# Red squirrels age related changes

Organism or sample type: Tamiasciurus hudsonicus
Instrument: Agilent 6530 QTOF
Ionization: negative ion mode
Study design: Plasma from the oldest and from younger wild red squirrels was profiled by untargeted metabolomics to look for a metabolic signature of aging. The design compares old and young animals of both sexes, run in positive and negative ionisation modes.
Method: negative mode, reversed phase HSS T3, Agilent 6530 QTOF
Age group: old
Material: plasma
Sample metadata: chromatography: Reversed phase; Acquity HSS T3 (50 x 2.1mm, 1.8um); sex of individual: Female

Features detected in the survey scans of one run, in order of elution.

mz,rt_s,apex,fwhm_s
377.198,1184,3.0e3,10
627.373,1185,1.5e3,5
490.258,1185,2.8e3,5
463.270,1186,2.2e3,5
246.074,1186,2.0e3,22
523.327,1187,4.3e3,5
609.363,1187,2.0e3,10
513.299,1187,1.7e3,5
243.196,1187,8.2e3,5
347.204,1187,2.6e3,5
375.204,1188,7.4e3,10
175.021,1188,1.7e3,12
479.193,1189,3.4e3,5
242.946,1189,2.0e3,14
569.285,1189,3.3e3,8
407.280,1189,2.8e3,6
180.973,1189,2.7e3,512
242.950,1189,1.8e3,5
271.835,1189,1.8e3,83
646.298,1190,5.8e3,7
570.282,1190,5.0e3,8
483.289,1190,3.3e3,4
636.273,1190,2.0e3,8
554.309,1190,1.8e3,5
532.304,1191,4.8e3,4
233.154,1191,5.3e3,5
239.165,1192,4.8e3,5
497.278,1192,1.6e3,7
277.143,1192,1.6e3,5
341.232,1192,1.6e3,8
287.222,1192,1.5e3,6
242.946,1193,2.0e3,40
495.261,1193,1.4e3,8
379.212,1194,2.0e3,7
277.145,1194,1.9e3,9
490.257,1195,5.6e3,7
429.249,1195,1.9e3,5
419.231,1195,1.6e3,6
269.837,1195,1.6e3,3
209.834,1195,1.4e3,63
622.338,1196,7.0e3,7
313.238,1196,4.8e3,10
327.219,1197,1.5e3,10
433.259,1198,6.4e3,5
483.245,1198,1.9e3,7
509.336,1198,3.2e3,5
621.363,1198,3.1e3,5
570.297,1199,8.2e3,5
277.171,1199,3.0e3,3
183.138,1199,2.3e3,5
648.315,1199,4.1e3,4
602.309,1199,4.1e3,4
624.348,1199,2.5e3,7
638.289,1199,1.6e3,5
419.224,1200,1.7e3,7
429.250,1200,1.7e3,4
663.483,1200,1.9e3,4
624.261,1201,1.6e3,5
604.203,1201,4.4e3,6
542.334,1201,2.2e3,5
611.293,1202,2.5e3,6
827.552,1202,2.1e3,4
640.180,1202,2.0e3,6
651.485,1202,2.7e3,4
492.274,1203,3.7e3,5
483.293,1204,3.8e3,3
413.220,1204,3.2e3,7
791.567,1204,2.4e3,6
473.268,1204,1.8e3,5
495.260,1204,8.3e3,5
349.206,1206,1.5e3,5
583.314,1206,8.8e3,5
646.299,1206,4.4e3,5
641.356,1206,2.6e3,13
636.271,1206,1.6e3,5
269.838,1206,1.5e3,9
568.281,1207,9.2e3,4
789.550,1207,1.5e3,5
341.231,1207,1.6e3,9
602.309,1208,4.9e3,5
470.051,1208,2.4e3,10
438.128,1208,2.3e3,4
842.519,1208,2.3e3,3
439.160,1208,2.1e3,4
844.533,1208,2.1e3,5
397.224,1208,1.8e3,5
348.191,1208,1.6e3,5
367.167,1208,4.7e3,5
570.292,1209,6.4e3,7
648.314,1209,2.7e3,6
490.258,1211,4.1e3,5
566.277,1211,3.6e3,9
375.193,1211,1.5e3,4
257.175,1212,4.5e3,4
532.305,1212,2.6e3,5
492.273,1213,2.2e3,6
627.372,1213,2.2e3,5
277.145,1213,3.1e3,5
391.285,1213,1.8e3,5
554.310,1213,1.5e3,5
209.118,1214,4.3e3,4
335.223,1214,3.7e3,5
472.054,1214,2.8e3,6
409.134,1214,2.6e3,4
445.183,1214,2.4e3,10
428.108,1214,2.1e3,5
289.121,1214,1.8e3,19
346.187,1214,3.5e3,4
439.156,1214,2.1e3,3
371.187,1214,1.5e3,7
369.179,1215,3.8e3,5
436.089,1215,2.7e3,6
438.098,1215,2.3e3,4
447.197,1215,1.8e3,6
379.210,1215,8.6e3,6
437.088,1215,1.5e3,6
467.298,1216,1.5e3,5
221.948,1217,2.2e3,4
570.297,1217,6.9e3,5
648.316,1217,3.3e3,5
471.254,1217,2.7e3,6
604.325,1218,3.1e3,5
246.076,1218,1.7e3,7
641.354,1218,2.5e3,5
243.196,1218,2.3e3,4
201.889,1219,1.8e3,16
215.165,1220,1.6e3,9
287.612,1220,1.5e3,70
413.222,1220,7.6e3,3
497.276,1221,2.3e3,7
596.317,1221,1.6e3,8
679.369,1221,1.7e3,12
492.273,1222,2.8e3,5
283.191,1222,2.1e3,5
447.260,1222,2.3e3,5
279.866,1222,1.8e3,30
397.224,1223,6.4e3,5
134.892,1223,2.8e3,38
414.226,1223,1.9e3,8
245.067,1223,1.6e3,66
219.848,1223,1.6e3,19
443.183,1224,2.9e3,5
678.369,1224,2.8e3,10
622.336,1225,2.3e3,6
521.202,1225,1.5e3,3
453.212,1225,7.4e3,5
583.343,1225,3.1e3,6
421.202,1225,2.4e3,4
771.451,1225,1.6e3,3
271.191,1226,5.2e3,5
221.154,1226,2.3e3,10
572.308,1226,2.1e3,9
609.362,1226,2.0e3,17
449.217,1226,1.9e3,6
607.348,1226,1.7e3,30
102.956,1226,2.1e3,117
136.891,1226,1.6e3,4
604.326,1227,4.2e3,6
341.232,1227,2.4e3,5
343.216,1227,1.6e3,5
134.864,1227,1.6e3,5
215.869,1228,2.0e3,30
269.839,1228,1.8e3,21
313.238,1229,5.6e3,18
525.341,1229,3.1e3,6
190.928,1229,1.6e3,32
162.839,1230,2.6e3,83
233.862,1230,1.9e3,30
219.847,1230,1.7e3,7
271.835,1230,1.6e3,5
467.299,1230,1.5e3,4
809.433,1231,2.6e3,5
570.297,1231,5.8e3,11
475.305,1231,3.9e3,4
648.316,1231,2.9e3,10
160.842,1231,2.8e3,84
718.392,1231,1.8e3,11
465.213,1232,9.5e3,3
795.451,1232,2.3e3,4
932.548,1232,2.1e3,4
455.183,1232,3.5e3,6
433.201,1232,3.4e3,5
627.374,1234,2.6e3,7
805.509,1234,2.3e3,5
544.257,1235,1.8e3,4
543.256,1235,4.8e3,6
533.210,1235,3.0e3,3
895.508,1235,2.6e3,4
507.207,1235,2.2e3,4
457.269,1235,1.6e3,2
605.228,1235,1.5e3,7
667.406,1236,4.1e3,5
532.146,1236,3.7e3,5
534.148,1236,3.1e3,4
503.270,1236,2.8e3,6
905.530,1236,2.1e3,5
568.122,1236,1.6e3,5
535.218,1236,1.5e3,4
293.180,1236,1.5e3,7
942.608,1236,7.6e3,4
